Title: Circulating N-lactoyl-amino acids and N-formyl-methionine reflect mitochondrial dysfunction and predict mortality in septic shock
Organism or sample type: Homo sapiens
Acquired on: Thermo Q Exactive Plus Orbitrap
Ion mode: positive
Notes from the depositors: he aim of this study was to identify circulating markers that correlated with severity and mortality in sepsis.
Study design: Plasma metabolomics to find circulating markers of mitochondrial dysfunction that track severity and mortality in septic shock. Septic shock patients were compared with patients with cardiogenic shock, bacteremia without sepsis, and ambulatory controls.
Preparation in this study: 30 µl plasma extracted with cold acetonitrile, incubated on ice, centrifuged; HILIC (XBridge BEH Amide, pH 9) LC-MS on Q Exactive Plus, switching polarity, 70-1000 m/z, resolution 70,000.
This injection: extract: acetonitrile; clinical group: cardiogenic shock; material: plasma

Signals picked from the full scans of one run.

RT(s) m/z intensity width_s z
381 239.064 6.0e5 5 -
381 155.043 5.9e5 7 -
381 148.060 5.6e5 6 -
381 189.087 3.7e5 6 -
381 217.155 3.6e5 7 -
381 285.069 3.5e5 6 -
381 159.113 2.9e5 7 -
381 120.066 2.8e5 7 -
381 165.051 2.6e5 9 -
381 346.009 2.5e5 7 -
381 227.064 2.3e5 5 -
381 102.055 2.1e5 16 -
381 106.050 1.9e5 8 -
381 197.053 1.8e5 5 -
381 271.090 1.8e5 6 -
381 214.032 1.7e5 6 -
381 78.765 1.6e5 5 -
381 263.056 1.4e5 6 -
381 259.061 8.6e4 6 -
381 142.035 7.8e4 6 -
381 367.991 7.7e4 7 -
381 124.024 7.6e4 8 -
381 728.046 6.9e4 5 -
381 258.078 6.5e4 11 -
381 231.066 6.5e4 6 -
381 375.139 5.7e4 10 -
381 329.005 4.0e4 21 -
381 290.269 3.6e4 19 -
381 126.103 3.6e4 19 -
382 376.142 1.1e6 5 -
382 185.032 4.6e5 7 -
382 187.071 3.0e5 6 -
382 214.059 3.0e5 8 -
382 480.186 2.4e5 6 -
382 263.087 1.9e5 8 1
382 379.150 1.5e5 6 -
382 261.077 1.2e5 6 -
382 823.019 1.1e5 5 1
382 395.117 1.0e5 11 -
382 82.052 9.2e4 16 -
382 330.098 8.9e4 6 -
382 209.073 8.4e4 9 -
382 327.008 5.8e4 8 -
382 118.069 5.3e4 19 -
382 109.076 5.1e4 18 -
382 276.042 4.4e4 8 -
382 334.137 4.2e4 11 -
383 194.033 3.9e5 11 -
383 392.116 2.2e5 13 -
383 359.124 2.1e5 18 1
383 95.060 1.6e5 16 -
383 501.199 6.2e4 13 -
383 457.161 4.6e4 13 -
383 472.158 4.6e4 6 -
384 263.124 1.1e6 6 1
384 171.169 1.1e6 24 1
384 274.910 7.0e5 9 -
384 157.074 3.0e5 16 -
384 340.882 2.8e5 9 -
384 316.921 2.7e5 9 -
384 296.918 2.1e5 9 -
384 108.056 1.6e5 22 -
384 430.162 1.1e5 13 -
384 81.045 1.0e5 22 -
384 422.885 9.2e4 7 -
384 446.846 9.1e4 7 -
384 145.134 8.9e4 10 -
384 93.045 8.6e4 21 -
384 288.087 8.5e4 13 -
384 424.864 8.3e4 7 -
384 380.900 8.0e4 7 -
384 398.924 6.7e4 7 -
384 76.076 6.4e4 22 -
384 462.877 5.4e4 7 -
384 280.092 5.2e4 7 -
384 486.839 5.2e4 6 -
384 400.903 5.1e4 7 -
384 220.067 4.9e4 4 -
384 265.116 4.9e4 13 -
384 524.224 4.6e4 7 -
384 170.099 4.3e4 12 -
386 205.082 2.8e5 7 -
386 257.062 1.8e5 7 -
386 279.044 6.9e4 6 -
386 464.883 5.4e4 7 -
386 129.139 4.3e4 7 -
386 526.883 3.6e4 6 -
387 257.074 6.0e5 7 -
387 279.056 2.4e5 7 -
387 229.130 1.5e5 11 -
387 301.038 1.2e5 6 -
387 323.020 8.2e4 6 -
387 570.847 5.4e4 7 -
387 232.129 5.3e4 5 -
387 89.042 4.7e4 9 -
387 245.113 3.5e4 6 -
388 371.187 1.7e5 10 -
388 349.110 1.6e5 6 -
388 337.153 1.4e5 9 -
388 132.077 1.2e5 17 -
388 191.066 1.2e5 7 -
388 399.128 9.0e4 9 -
388 288.004 7.9e4 7 -
388 290.884 7.1e4 7 -
388 188.176 6.2e4 22 -
388 365.085 5.0e4 5 -
388 329.031 4.9e4 11 -
388 156.088 4.2e4 19 -
388 151.070 4.1e4 9 -
388 402.098 4.0e4 7 -
388 206.122 3.8e4 14 -
388 309.986 3.6e4 5 -
389 122.081 6.1e5 14 -
389 124.087 3.8e5 26 -
389 145.097 2.1e5 7 -
389 111.055 1.9e5 22 -
389 259.140 8.2e4 9 -
389 99.067 7.2e4 16 -
389 339.038 6.1e4 15 -
389 157.083 5.5e4 16 -
389 216.134 4.5e4 5 -
389 163.116 4.1e4 15 -
389 213.048 4.0e4 5 -
391 346.020 4.3e5 7 -
391 368.002 1.2e5 5 -
391 365.203 1.1e5 6 -
391 371.223 8.9e4 7 -
391 342.017 7.5e4 5 -
392 298.053 1.1e6 9 1
392 320.035 3.2e5 9 -
392 298.101 2.9e5 5 -
392 478.980 5.8e4 7 -
393 132.066 6.9e5 4 -
393 189.087 4.9e5 5 -
393 364.171 3.9e5 5 -
393 247.093 3.6e5 4 -
393 435.017 2.7e5 6 1
393 257.933 2.6e5 5 -
393 133.028 2.3e5 4 -
393 144.934 2.3e5 6 -
393 217.082 2.1e5 6 -
393 456.998 1.7e5 6 1
393 236.090 1.7e5 4 -
393 305.146 1.5e5 5 -
393 413.035 1.3e5 6 -
393 286.104 1.1e5 6 -
393 135.096 1.0e5 19 -
393 213.087 1.0e5 5 -
393 90.055 9.8e4 22 -
393 166.916 9.4e4 7 -
393 115.050 7.3e4 17 -
393 228.098 5.6e4 5 -
393 122.071 5.0e4 16 -
393 439.984 4.8e4 5 -
393 76.039 4.7e4 19 -
393 103.050 4.0e4 7 -
393 111.092 3.9e4 16 -
394 382.837 8.4e5 5 -
394 191.103 8.1e5 13 1
394 284.870 5.6e5 7 -
394 137.983 5.5e5 5 -
394 183.965 4.6e5 6 -
394 114.066 4.3e5 30 -
394 205.118 4.1e5 23 -
394 205.082 3.8e5 4 -
394 75.055 3.6e5 17 -
394 502.786 3.0e5 5 -
394 240.906 2.7e5 5 -
394 104.071 2.7e5 15 -
394 404.819 2.6e5 5 -
394 363.224 2.1e5 5 -
394 278.862 2.1e5 5 -
394 264.884 2.1e5 5 -
394 158.913 2.0e5 6 -
394 144.982 1.9e5 12 -
394 180.895 1.6e5 7 -
394 524.769 1.5e5 5 -
394 238.092 1.4e5 6 -
394 171.076 1.4e5 21 -
394 375.187 1.2e5 6 -
394 192.050 1.1e5 6 -
394 70.065 1.1e5 7 -
394 231.098 1.0e5 5 -
394 309.129 1.0e5 5 -
394 182.116 9.8e4 5 -
394 119.090 9.1e4 17 -
394 300.844 8.5e4 6 -
394 214.032 8.3e4 6 -
394 285.120 8.2e4 6 -
394 89.035 8.1e4 7 -
394 176.067 7.2e4 6 -
394 148.074 6.8e4 5 -
394 250.988 6.7e4 6 -
394 100.039 6.1e4 12 -
394 286.865 6.1e4 5 -
394 126.066 5.9e4 16 -
394 260.074 5.8e4 7 -
394 194.103 5.1e4 7 -
394 96.044 4.6e4 19 -
394 154.061 4.1e4 14 -
394 149.056 4.1e4 9 -
394 155.070 4.0e4 9 -
394 204.123 4.0e4 16 -
394 144.066 3.8e4 7 -
394 318.059 3.7e4 15 -
394 178.036 3.6e4 16 -
395 306.852 3.9e5 7 -
395 246.924 2.7e5 7 -
395 426.801 1.8e5 6 -
395 125.071 1.6e5 21 -
395 346.844 1.2e5 6 -
395 388.855 1.0e5 6 -
395 448.783 9.9e4 6 -
395 286.140 9.9e4 7 -
395 546.750 8.2e4 5 -
395 244.129 7.2e4 9 -
395 412.816 7.0e4 5 -
395 322.826 6.9e4 6 -
395 123.055 6.6e4 21 -
395 119.086 5.5e4 22 -
395 126.055 5.3e4 19 -
395 568.732 4.8e4 5 -
395 112.051 4.5e4 15 -
395 247.129 4.1e4 5 -
395 500.962 4.1e4 7 -
397 122.081 8.0e5 7 -
397 204.913 3.3e5 9 -
397 286.916 1.3e5 4 -
397 328.927 5.7e4 7 -
397 220.887 4.3e4 7 -
398 100.112 1.7e5 23 -
398 89.071 4.1e4 17 -
399 157.061 3.6e5 18 -
399 127.050 2.5e5 7 -
399 101.071 2.3e5 69 -
399 85.040 1.4e5 24 -
399 128.071 1.0e5 22 -
400 143.082 9.9e5 7 -
400 75.947 7.7e5 8 -
400 349.017 4.9e5 22 -
400 78.768 4.2e5 14 -
400 158.092 2.9e5 9 -
400 145.097 2.4e5 9 -
400 124.037 2.3e5 16 -
401 638.101 2.8e5 7 -
401 73.398 2.7e5 6 -
403 73.273 1.2e6 7 -
403 146.044 6.2e5 7 -
403 74.060 3.7e5 6 -
403 73.399 3.5e5 5 -
403 73.524 2.7e5 7 -
403 176.055 2.6e5 8 -
403 70.065 2.4e5 7 -
403 86.059 2.1e5 9 -
403 101.047 2.0e5 7 -
403 203.103 1.7e5 19 -
403 70.064 1.6e5 7 -
403 97.076 1.3e5 10 -
403 120.011 1.2e5 12 -
404 991.119 1.2e6 5 -
404 287.054 1.1e6 5 -
404 349.055 1.0e6 5 -
404 665.076 9.1e5 5 -
404 175.031 8.4e5 5 -
404 627.128 7.0e5 6 -
404 390.082 6.2e5 6 -
404 77.800 5.8e5 5 -
404 328.081 5.7e5 5 -
404 376.064 4.2e5 5 -
404 82.759 4.0e5 6 -
404 295.850 3.7e5 5 -
404 339.035 3.5e5 5 -
404 429.012 3.2e5 8 -
404 205.082 2.7e5 16 -
404 85.076 2.4e5 8 -
404 134.045 2.3e5 8 -
404 140.001 2.3e5 6 -
404 99.092 1.4e5 9 -
405 293.262 9.4e5 8 -
405 307.114 8.4e5 5 -
405 83.060 4.0e5 15 -
406 683.064 5.0e5 6 -
406 203.139 3.3e5 17 -
406 217.082 1.1e5 9 -
407 315.055 6.8e5 12 -
407 315.110 3.9e5 11 -
407 393.057 3.8e5 12 -
407 372.101 1.8e5 5 -
407 315.017 1.7e5 9 -
407 315.126 1.6e5 7 -
407 937.206 1.5e5 7 -
407 132.102 1.4e5 42 -
407 166.086 6.9e4 24 -
408 315.105 6.6e5 11 -
408 629.152 4.2e5 11 -
408 104.992 3.3e5 22 -
408 315.045 3.0e5 7 -
408 351.159 1.6e5 6 -
408 315.039 1.6e5 5 -
408 959.189 1.1e5 9 -
408 408.180 8.4e4 16 -
409 315.095 1.1e6 13 -
409 75.055 3.4e5 6 -
409 87.055 1.0e5 6 -
409 119.090 9.9e4 469 -
409 182.081 9.2e4 17 -
409 159.113 8.7e4 23 -
409 192.050 8.4e4 27 -
409 376.012 6.3e4 11 -
411 317.056 3.5e5 281 -
411 407.214 3.4e5 8 1
411 667.100 2.5e5 14 1
411 346.020 2.0e5 19 -
411 363.224 1.9e5 5 -
411 254.059 1.4e5 34 -
411 337.050 1.1e5 18 -
411 250.111 8.4e4 14 -
411 312.057 4.2e4 7 -
412 451.203 5.1e5 7 1
412 277.103 8.6e4 5 -
412 132.085 7.3e4 6 -
412 348.014 4.4e4 7 -
413 473.149 7.2e5 5 -
413 375.008 4.1e5 19 -
413 129.102 3.4e5 4 -
413 451.168 3.3e5 5 -
413 162.113 2.5e5 29 -
413 162.076 1.7e5 90 -
413 323.181 1.4e5 7 -
413 329.201 1.3e5 6 -
413 226.106 1.1e5 6 -
413 630.156 9.0e4 12 -
413 161.038 7.8e4 7 -
413 135.096 5.6e4 21 -
413 175.108 4.8e4 21 -
413 363.036 4.2e4 12 -
413 120.081 3.8e4 31 -
414 114.066 4.4e5 75 -
414 157.061 2.6e5 53 -
414 394.145 2.5e5 5 -
414 120.066 2.0e5 33 -
414 148.061 1.9e5 38 -
414 347.017 1.9e5 30 -
414 85.040 1.7e5 450 -
414 351.013 1.6e5 15 -
414 171.076 1.2e5 26 -
414 133.061 1.0e5 54 -
414 302.020 8.6e4 19 -
414 263.124 7.2e4 16 -
414 130.159 6.8e4 261 -
414 457.010 6.7e4 14 -
414 673.117 6.3e4 15 -
414 188.092 6.1e4 18 -
414 194.103 5.8e4 82 -
414 145.061 5.3e4 24 -
414 312.156 5.1e4 11 -
414 484.117 5.1e4 5 -
414 727.030 4.9e4 11 -
414 154.061 4.8e4 37 -
414 682.064 3.7e4 26 -
414 219.098 3.6e4 9 -
415 337.062 1.0e6 34 1
415 191.103 6.5e5 42 -
415 114.092 5.3e5 80 -
415 99.055 2.2e5 107 -
415 416.127 1.7e5 5 -
415 396.990 1.5e5 13 -
415 651.135 1.4e5 14 -
415 344.014 1.3e5 24 -
415 689.082 1.2e5 16 -
415 353.036 1.1e5 36 -
415 342.189 1.0e5 6 -
415 215.016 9.5e4 18 -
415 104.107 8.2e4 60 -
415 106.050 8.0e4 38 -
415 390.982 7.7e4 21 -
415 364.142 7.5e4 16 -
415 437.187 7.2e4 5 -
415 132.077 7.1e4 40 -
415 188.176 6.9e4 34 -
415 478.992 5.7e4 15 -
415 108.056 5.3e4 101 -
415 660.081 5.1e4 14 -
415 698.029 4.6e4 11 -
417 359.044 4.3e5 32 1
417 176.103 4.2e5 26 -
417 419.177 2.3e5 11 -
417 257.074 2.1e5 18 -
417 381.026 1.7e5 29 -
417 232.140 7.2e4 6 -
417 239.106 5.3e4 36 -
417 435.029 4.7e4 18 -
417 271.090 4.2e4 11 -
417 733.046 3.5e4 17 -
418 177.087 6.9e5 42 1
418 93.065 1.5e5 54 -
418 300.167 1.1e5 7 -
418 375.018 5.3e4 51 -
418 527.158 4.0e4 7 -
418 317.132 3.8e4 5 -
